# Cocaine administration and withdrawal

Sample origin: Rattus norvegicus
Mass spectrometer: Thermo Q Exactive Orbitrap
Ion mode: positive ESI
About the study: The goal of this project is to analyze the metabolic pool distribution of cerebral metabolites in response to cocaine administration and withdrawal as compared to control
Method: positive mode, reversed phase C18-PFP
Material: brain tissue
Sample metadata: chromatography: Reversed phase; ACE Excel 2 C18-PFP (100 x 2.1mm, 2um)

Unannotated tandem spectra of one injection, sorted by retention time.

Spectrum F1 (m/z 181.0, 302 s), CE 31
132.2 ... 3
133.1 ... 64
134.2 ... 100
135.1 ... 21
149.0 ... 4
161.0 ... 2
162.1 ... 4
163.1 ... 7

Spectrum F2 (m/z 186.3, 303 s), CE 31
110.1 ... 64
116.2 ... 22
126.1 ... 19
130.1 ... 49
139.0 ... 20
153.1 ... 33
154.1 ... 23
167.1 ... 100
168.2 ... 41
169.1 ... 52

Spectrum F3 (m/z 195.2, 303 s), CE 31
149.1 ... 2
163.0 ... 3
167.1 ... 100
168.2 ... 3

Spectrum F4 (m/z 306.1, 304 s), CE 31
259.2 ... 32
260.5 ... 22
263.2 ... 25
273.1 ... 53
275.2 ... 37
277.1 ... 35
279.1 ... 24
287.2 ... 71
288.1 ... 23
289.0 ... 100

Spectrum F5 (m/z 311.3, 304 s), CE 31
167.2 ... 36
237.3 ... 37
265.0 ... 35
266.8 ... 24
275.2 ... 19
278.5 ... 26
279.1 ... 63
292.2 ... 17
293.2 ... 100
294.2 ... 20

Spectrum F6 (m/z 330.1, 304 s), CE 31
250.9 ... 5
252.9 ... 8
283.1 ... 8
284.1 ... 4
295.1 ... 100
297.1 ... 11
298.0 ... 5
311.2 ... 12
312.2 ... 8
313.1 ... 5

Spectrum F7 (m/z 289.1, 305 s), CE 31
100.1 ... 2
118.1 ... 11
144.1 ... 10
145.2 ... 3
243.2 ... 3
270.3 ... 100
271.3 ... 24

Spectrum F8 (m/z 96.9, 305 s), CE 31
55.2 ... 44
69.1 ... 100
79.1 ... 63

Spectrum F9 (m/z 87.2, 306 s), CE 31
55.2 ... 100
57.2 ... 8
69.2 ... 87

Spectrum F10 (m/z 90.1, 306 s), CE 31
58.2 ... 3
61.1 ... 9
61.9 ... 26
72.0 ... 100
73.1 ... 4

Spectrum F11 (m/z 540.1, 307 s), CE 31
494.0 ... 37
495.4 ... 46
504.0 ... 51
507.2 ... 100
520.6 ... 36
521.3 ... 67
522.4 ... 76
523.1 ... 58
524.4 ... 35
528.0 ... 44

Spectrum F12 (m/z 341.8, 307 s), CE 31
309.1 ... 3
310.4 ... 4
323.2 ... 2
325.0 ... 100

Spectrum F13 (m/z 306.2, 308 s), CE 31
145.1 ... 7
216.6 ... 7
287.2 ... 2
288.9 ... 100

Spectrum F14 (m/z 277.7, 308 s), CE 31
201.1 ... 37
219.2 ... 23
221.1 ... 35
231.1 ... 16
235.2 ... 53
241.2 ... 23
244.9 ... 100
246.0 ... 15
259.2 ... 97
260.1 ... 42

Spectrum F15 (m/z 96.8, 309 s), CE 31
55.2 ... 100
67.1 ... 13
68.6 ... 22
69.2 ... 94
79.1 ... 90
80.1 ... 11
89.0 ... 17

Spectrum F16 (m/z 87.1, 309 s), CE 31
55.1 ... 100
57.1 ... 12
69.2 ... 69

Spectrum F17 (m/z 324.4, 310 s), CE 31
100.1 ... 37
113.1 ... 9
221.2 ... 10
280.4 ... 7
286.3 ... 8
287.3 ... 19
288.3 ... 23
305.4 ... 35
306.3 ... 100
307.4 ... 14

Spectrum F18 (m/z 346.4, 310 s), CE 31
241.3 ... 8
274.1 ... 9
297.0 ... 18
301.2 ... 13
313.1 ... 24
314.1 ... 18
315.2 ... 12
327.1 ... 28
328.1 ... 32
329.1 ... 100

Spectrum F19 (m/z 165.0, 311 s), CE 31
132.1 ... 8
133.0 ... 100
134.0 ... 2

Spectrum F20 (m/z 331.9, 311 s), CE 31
285.3 ... 3
297.1 ... 100
299.1 ... 7
303.1 ... 2
313.2 ... 5
314.4 ... 4
315.2 ... 4

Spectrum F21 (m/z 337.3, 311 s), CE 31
249.1 ... 16
263.2 ... 42
301.3 ... 14
304.0 ... 23
304.9 ... 65
305.8 ... 18
307.0 ... 21
319.1 ... 100
320.2 ... 21
322.5 ... 14

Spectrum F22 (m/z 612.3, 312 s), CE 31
355.2 ... 36
356.1 ... 26
565.3 ... 44
566.5 ... 16
579.3 ... 34
581.2 ... 17
593.2 ... 34
594.6 ... 48
595.2 ... 100
599.7 ... 22

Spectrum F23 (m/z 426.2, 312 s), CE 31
355.3 ... 25
372.7 ... 15
373.3 ... 100
381.1 ... 30
382.2 ... 9
383.2 ... 9
390.3 ... 7
391.0 ... 12
393.2 ... 17
407.2 ... 11

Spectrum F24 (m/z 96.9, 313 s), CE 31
55.1 ... 87
67.1 ... 4
69.1 ... 100
79.2 ... 67

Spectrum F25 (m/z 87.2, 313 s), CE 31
55.1 ... 100
57.1 ... 10
69.2 ... 73
87.1 ... 2

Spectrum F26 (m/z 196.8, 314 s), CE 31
124.2 ... 17
137.2 ... 21
147.2 ... 18
153.1 ... 18
154.2 ... 17
164.0 ... 52
165.1 ... 40
167.1 ... 47
178.1 ... 57
179.1 ... 100

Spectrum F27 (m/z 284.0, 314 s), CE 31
223.0 ... 10
237.1 ... 12
239.1 ... 9
247.3 ... 19
249.2 ... 37
251.1 ... 42
252.1 ... 17
265.2 ... 100
266.1 ... 31
267.2 ... 25

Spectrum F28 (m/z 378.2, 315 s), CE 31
144.9 ... 28
216.0 ... 4
216.8 ... 14
288.4 ... 5
289.1 ... 31
360.9 ... 100

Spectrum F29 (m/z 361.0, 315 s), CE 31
145.1 ... 27
271.0 ... 27
301.1 ... 16
311.2 ... 18
333.3 ... 16
334.3 ... 17
339.1 ... 21
343.1 ... 43
344.2 ... 16
361.2 ... 100

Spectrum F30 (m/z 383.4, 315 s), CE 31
127.3 ... 8
185.2 ... 10
235.3 ... 7
243.0 ... 8
267.3 ... 10
277.2 ... 9
311.2 ... 19
351.3 ... 10
364.7 ... 48
383.4 ... 100

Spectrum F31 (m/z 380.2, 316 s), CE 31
144.9 ... 14
146.0 ... 9
216.8 ... 7
217.8 ... 8
289.1 ... 12
290.0 ... 22
361.4 ... 23
362.0 ... 100
363.1 ... 6

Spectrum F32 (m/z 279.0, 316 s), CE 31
149.1 ... 34
204.8 ... 100

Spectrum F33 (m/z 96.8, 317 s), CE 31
55.1 ... 59
69.0 ... 100
79.2 ... 14

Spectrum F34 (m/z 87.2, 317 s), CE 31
55.1 ... 100
56.6 ... 3
57.3 ... 7
69.2 ... 69

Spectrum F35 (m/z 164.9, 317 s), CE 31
118.1 ... 4
131.9 ... 26
132.9 ... 100
134.0 ... 9
150.7 ... 3

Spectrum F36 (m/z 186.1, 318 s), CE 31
110.0 ... 100
123.2 ... 14
126.1 ... 15
139.1 ... 18
140.2 ... 15
153.1 ... 46
154.1 ... 24
167.1 ... 78
168.2 ... 41
169.0 ... 59

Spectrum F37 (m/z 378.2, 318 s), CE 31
144.4 ... 5
145.0 ... 22
216.7 ... 15
288.3 ... 4
289.0 ... 30
360.9 ... 100

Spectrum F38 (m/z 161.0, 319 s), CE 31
115.1 ... 2
117.1 ... 9
128.0 ... 6
129.0 ... 100
133.1 ... 3
142.1 ... 4
143.1 ... 8
144.1 ... 2

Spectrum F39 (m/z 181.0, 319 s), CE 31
116.1 ... 8
132.2 ... 4
133.2 ... 61
134.1 ... 100
135.1 ... 21
149.0 ... 4
160.9 ... 2
162.1 ... 5
163.1 ... 7

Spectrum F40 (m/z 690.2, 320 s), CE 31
413.3 ... 14
602.6 ... 100
603.6 ... 45
604.7 ... 64
635.5 ... 15
657.3 ... 19
658.6 ... 16
671.5 ... 28
672.7 ... 43
673.6 ... 13

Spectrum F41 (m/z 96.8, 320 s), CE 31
55.2 ... 100
67.3 ... 23
69.1 ... 98
79.2 ... 57
96.7 ... 8

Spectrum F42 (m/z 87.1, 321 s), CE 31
55.1 ... 100
57.2 ... 9
69.1 ... 62

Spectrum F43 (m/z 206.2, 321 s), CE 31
173.9 ... 6
187.1 ... 2
191.2 ... 100

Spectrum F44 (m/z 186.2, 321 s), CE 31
110.1 ... 100
111.1 ... 14
123.2 ... 21
139.1 ... 19
140.2 ... 14
153.1 ... 51
154.0 ... 27
167.1 ... 79
168.2 ... 46
169.0 ... 85

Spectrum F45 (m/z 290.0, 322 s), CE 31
214.9 ... 30
229.1 ... 26
243.1 ... 24
244.0 ... 28
257.1 ... 50
257.9 ... 28
259.2 ... 21
271.1 ... 60
272.1 ... 51
273.0 ... 100

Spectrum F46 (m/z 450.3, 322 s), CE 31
145.0 ... 21
215.8 ... 2
216.7 ... 13
288.9 ... 38
361.1 ... 6
432.9 ... 100

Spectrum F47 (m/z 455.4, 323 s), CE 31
145.2 ... 13
292.1 ... 25
343.3 ... 18
383.3 ... 62
389.4 ... 12
422.4 ... 19
436.9 ... 100
437.5 ... 20
438.4 ... 11
455.4 ... 81

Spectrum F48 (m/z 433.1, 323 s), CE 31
144.9 ... 100
216.5 ... 50
288.9 ... 35
372.9 ... 33
384.6 ... 28
387.3 ... 47
401.3 ... 34
412.8 ... 53
415.2 ... 49
419.2 ... 28

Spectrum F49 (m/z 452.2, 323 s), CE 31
145.1 ... 8
146.1 ... 4
216.9 ... 6
217.8 ... 4
289.2 ... 16
290.0 ... 18
362.0 ... 5
433.4 ... 15
434.0 ... 100
435.0 ... 10

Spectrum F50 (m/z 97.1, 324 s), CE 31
55.2 ... 18
69.3 ... 100
79.2 ... 27

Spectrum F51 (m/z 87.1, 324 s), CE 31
55.1 ... 100
57.1 ... 11
69.2 ... 67
87.2 ... 3

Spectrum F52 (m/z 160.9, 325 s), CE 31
114.2 ... 5
117.1 ... 19
118.1 ... 5
119.2 ... 4
128.0 ... 15
129.0 ... 100
133.2 ... 6
142.0 ... 6
143.0 ... 23
144.1 ... 6

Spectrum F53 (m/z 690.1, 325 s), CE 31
545.4 ... 100
546.4 ... 47
548.5 ... 65
549.6 ... 15
656.7 ... 11
657.6 ... 17
658.9 ... 16
670.7 ... 20
671.4 ... 57
672.5 ... 24

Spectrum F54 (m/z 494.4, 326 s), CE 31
184.0 ... 33
430.8 ... 3
461.3 ... 3
476.3 ... 100

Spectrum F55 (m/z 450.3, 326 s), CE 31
144.9 ... 23
215.8 ... 3
216.8 ... 15
288.5 ... 15
289.1 ... 32
360.9 ... 11
432.4 ... 22
433.1 ... 100

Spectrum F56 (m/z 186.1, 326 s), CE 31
110.1 ... 100
123.1 ... 13
126.1 ... 12
139.2 ... 17
153.0 ... 52
154.1 ... 20
157.1 ... 14
167.1 ... 87
168.3 ... 34
169.1 ... 65

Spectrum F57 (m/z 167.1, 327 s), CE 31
120.1 ... 5
135.0 ... 100
149.1 ... 2
152.9 ... 3

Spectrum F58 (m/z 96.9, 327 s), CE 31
55.1 ... 99
69.1 ... 100
79.1 ... 92

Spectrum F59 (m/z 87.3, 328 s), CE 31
55.1 ... 100
57.2 ... 11
69.2 ... 55
87.2 ... 2

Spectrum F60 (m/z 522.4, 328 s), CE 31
216.6 ... 14
288.3 ... 8
289.0 ... 39
360.9 ... 12
433.0 ... 9
503.5 ... 4
505.0 ... 100

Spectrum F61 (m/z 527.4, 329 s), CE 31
290.9 ... 13
343.5 ... 18
455.3 ... 16
471.3 ... 31
481.1 ... 50
482.2 ... 23
496.4 ... 13
509.1 ... 100
510.0 ... 26
527.4 ... 66

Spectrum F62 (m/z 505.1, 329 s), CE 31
273.1 ... 48
297.2 ... 41
339.2 ... 39
349.6 ... 60
458.4 ... 46
461.2 ... 100
473.4 ... 81
477.3 ... 68
486.3 ... 60
487.4 ... 87

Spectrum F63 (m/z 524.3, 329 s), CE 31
216.9 ... 7
217.8 ... 5
289.1 ... 21
290.0 ... 17
360.8 ... 6
362.0 ... 8
433.1 ... 4
434.0 ... 8
505.3 ... 13
506.0 ... 100

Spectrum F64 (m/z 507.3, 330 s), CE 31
381.3 ... 100
421.4 ... 62
433.2 ... 39
447.0 ... 57
462.1 ... 34
463.3 ... 58
474.9 ... 57
484.7 ... 33
488.4 ... 39
489.5 ... 33

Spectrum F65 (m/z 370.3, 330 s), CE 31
135.2 ... 19
161.1 ... 17
189.1 ... 16
233.3 ... 21
243.2 ... 43
257.2 ... 19
261.1 ... 54
335.3 ... 20
352.7 ... 25
353.3 ... 100

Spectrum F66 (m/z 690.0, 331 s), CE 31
503.3 ... 11
545.4 ... 22
548.5 ... 81
645.6 ... 20
657.5 ... 31
658.4 ... 11
659.4 ... 10
670.6 ... 27
671.3 ... 100
672.5 ... 27

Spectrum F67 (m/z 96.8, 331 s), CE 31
55.2 ... 100
68.3 ... 23
69.2 ... 26
79.3 ... 34

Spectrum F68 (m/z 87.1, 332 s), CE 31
55.1 ... 100
57.2 ... 12
69.1 ... 49
87.2 ... 3

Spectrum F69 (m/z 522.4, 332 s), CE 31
177.0 ... 3
184.1 ... 29
215.9 ... 3
216.7 ... 11
288.2 ... 5
289.0 ... 40
360.9 ... 11
433.1 ... 6
503.9 ... 11
504.8 ... 100

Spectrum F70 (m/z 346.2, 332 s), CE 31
285.0 ... 6
311.2 ... 24
313.0 ... 12
314.1 ... 2
315.1 ... 4
327.2 ... 4
328.5 ... 12
329.2 ... 100

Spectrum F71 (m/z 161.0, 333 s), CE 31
114.2 ... 2
117.1 ... 9
118.2 ... 2
128.2 ... 8
129.1 ... 100
133.2 ... 2
142.1 ... 3
143.1 ... 7

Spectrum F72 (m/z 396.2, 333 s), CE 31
153.1 ... 64
264.8 ... 39
287.3 ... 42
321.0 ... 34
335.2 ... 34
363.1 ... 100
365.2 ... 44
377.3 ... 56
378.3 ... 41
379.4 ... 90

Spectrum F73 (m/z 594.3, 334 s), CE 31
216.7 ... 13
288.4 ... 13
289.0 ... 68
360.3 ... 8
361.1 ... 21
432.4 ... 8
433.1 ... 18
505.0 ... 15
576.4 ... 23
577.1 ... 100

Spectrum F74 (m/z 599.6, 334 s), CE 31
289.8 ... 10
366.7 ... 26
380.7 ... 9
479.4 ... 8
519.9 ... 13
527.6 ... 20
564.1 ... 8
580.5 ... 10
581.2 ... 70
599.5 ... 100

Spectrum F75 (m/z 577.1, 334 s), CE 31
427.3 ... 10
516.0 ... 10
517.2 ... 21
520.7 ... 18
526.5 ... 11
544.5 ... 21
545.9 ... 19
567.8 ... 10
575.4 ... 100
577.3 ... 12

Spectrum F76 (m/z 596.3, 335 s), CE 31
288.9 ... 31
290.0 ... 25
360.7 ... 9
361.9 ... 12
432.9 ... 9
433.9 ... 11
505.9 ... 9
577.4 ... 19
578.1 ... 100
579.1 ... 9

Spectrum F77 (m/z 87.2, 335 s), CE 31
55.1 ... 100
57.2 ... 11
69.1 ... 46

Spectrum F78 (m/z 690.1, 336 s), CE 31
545.4 ... 33
602.7 ... 34
629.3 ... 40
643.5 ... 71
644.6 ... 37
656.9 ... 97
657.6 ... 100
658.6 ... 81
670.9 ... 57
671.6 ... 70

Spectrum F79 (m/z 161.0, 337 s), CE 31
117.1 ... 6
128.0 ... 6
129.0 ... 100
133.1 ... 2
142.1 ... 3
143.1 ... 9
144.1 ... 2

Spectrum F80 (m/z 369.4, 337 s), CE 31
135.1 ... 70
147.1 ... 54
161.2 ... 84
189.2 ... 61
203.2 ... 62
233.2 ... 69
243.2 ... 100
257.2 ... 67
259.3 ... 64
287.3 ... 57

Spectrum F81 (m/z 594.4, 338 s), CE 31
216.5 ... 10
288.2 ... 8
289.0 ... 51
360.4 ... 8
361.1 ... 16
433.0 ... 17
505.1 ... 11
561.4 ... 18
562.5 ... 9
576.9 ... 100

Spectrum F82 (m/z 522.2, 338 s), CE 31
289.0 ... 51
293.3 ... 19
361.2 ... 12
433.0 ... 17
461.3 ... 28
489.3 ... 60
490.4 ... 18
503.3 ... 59
504.4 ... 45
505.1 ... 100

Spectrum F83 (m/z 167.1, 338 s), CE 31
120.1 ... 3
134.9 ... 100
153.0 ... 3

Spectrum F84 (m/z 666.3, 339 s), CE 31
216.8 ... 13
288.4 ... 16
289.0 ... 69
360.9 ... 32
431.3 ... 8
432.9 ... 34
504.9 ... 32
576.9 ... 20
648.4 ... 11
649.2 ... 100

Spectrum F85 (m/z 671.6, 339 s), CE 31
303.3 ... 85
363.1 ... 55
370.6 ... 64
417.4 ... 34
509.0 ... 33
586.0 ... 43
597.5 ... 37
599.8 ... 100
639.1 ... 69
652.8 ... 91

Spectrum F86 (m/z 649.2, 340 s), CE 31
279.3 ... 10
293.3 ... 7
364.3 ... 7
371.3 ... 7
589.3 ... 5
602.9 ... 8
617.3 ... 15
629.6 ... 12
631.3 ... 6
647.5 ... 100

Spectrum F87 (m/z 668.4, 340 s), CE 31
288.9 ... 35
289.9 ... 25
360.9 ... 13
361.9 ... 11
432.8 ... 16
434.0 ... 18
505.2 ... 11
506.0 ... 9
578.1 ... 11
650.0 ... 100

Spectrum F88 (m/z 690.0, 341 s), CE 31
319.3 ... 82
545.5 ... 83
549.5 ... 49
602.6 ... 100
617.6 ... 67
629.6 ... 59
656.6 ... 81
657.5 ... 89
670.5 ... 53
671.4 ... 61

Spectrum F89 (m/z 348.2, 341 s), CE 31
223.1 ... 5
277.1 ... 2
291.3 ... 3
297.3 ... 3
305.1 ... 2
315.2 ... 3
317.1 ... 2
329.3 ... 4
331.0 ... 100
343.3 ... 3

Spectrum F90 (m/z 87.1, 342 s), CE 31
55.1 ... 100
57.1 ... 9
69.2 ... 44
87.1 ... 2

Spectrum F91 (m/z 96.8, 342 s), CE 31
54.9 ... 42
69.1 ... 100

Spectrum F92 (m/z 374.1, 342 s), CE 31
313.1 ... 12
323.4 ... 15
331.2 ... 33
339.4 ... 13
341.2 ... 60
342.2 ... 23
343.1 ... 22
355.2 ... 26
356.2 ... 34
357.1 ... 100

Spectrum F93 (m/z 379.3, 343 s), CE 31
145.0 ... 16
216.1 ... 8
217.0 ... 4
289.0 ... 29
346.2 ... 12
347.3 ... 18
360.2 ... 22
361.0 ... 100
361.7 ... 11
362.3 ... 19

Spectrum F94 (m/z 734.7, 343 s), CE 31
465.7 ... 23
645.3 ... 40
647.5 ... 41
670.5 ... 38
688.5 ... 32
701.4 ... 100
702.6 ... 48
715.5 ... 68
716.6 ... 82
717.7 ... 23

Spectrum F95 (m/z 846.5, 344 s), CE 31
547.5 ... 70
549.5 ... 70
573.5 ... 71
575.5 ... 100
577.5 ... 4
601.5 ... 57
603.6 ... 6
811.6 ... 10
827.4 ... 3
829.6 ... 66

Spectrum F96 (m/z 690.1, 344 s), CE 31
409.1 ... 32
602.8 ... 61
603.7 ... 37
621.5 ... 39
656.6 ... 40
657.5 ... 73
658.4 ... 46
671.6 ... 100
672.7 ... 49
688.5 ... 33

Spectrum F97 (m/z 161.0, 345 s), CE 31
117.1 ... 6
128.3 ... 9
129.0 ... 100
133.1 ... 2
142.1 ... 3
143.1 ... 6
144.0 ... 2

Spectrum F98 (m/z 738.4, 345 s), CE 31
288.9 ... 100
360.8 ... 36
432.9 ... 47
504.7 ... 40
576.4 ... 6
577.1 ... 20
648.7 ... 9
649.4 ... 8
720.4 ... 10
721.2 ... 74

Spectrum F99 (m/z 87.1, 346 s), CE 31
55.1 ... 100
57.2 ... 11
69.1 ... 53

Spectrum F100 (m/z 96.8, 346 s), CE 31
55.2 ... 31
69.1 ... 100
79.0 ... 30
80.3 ... 23
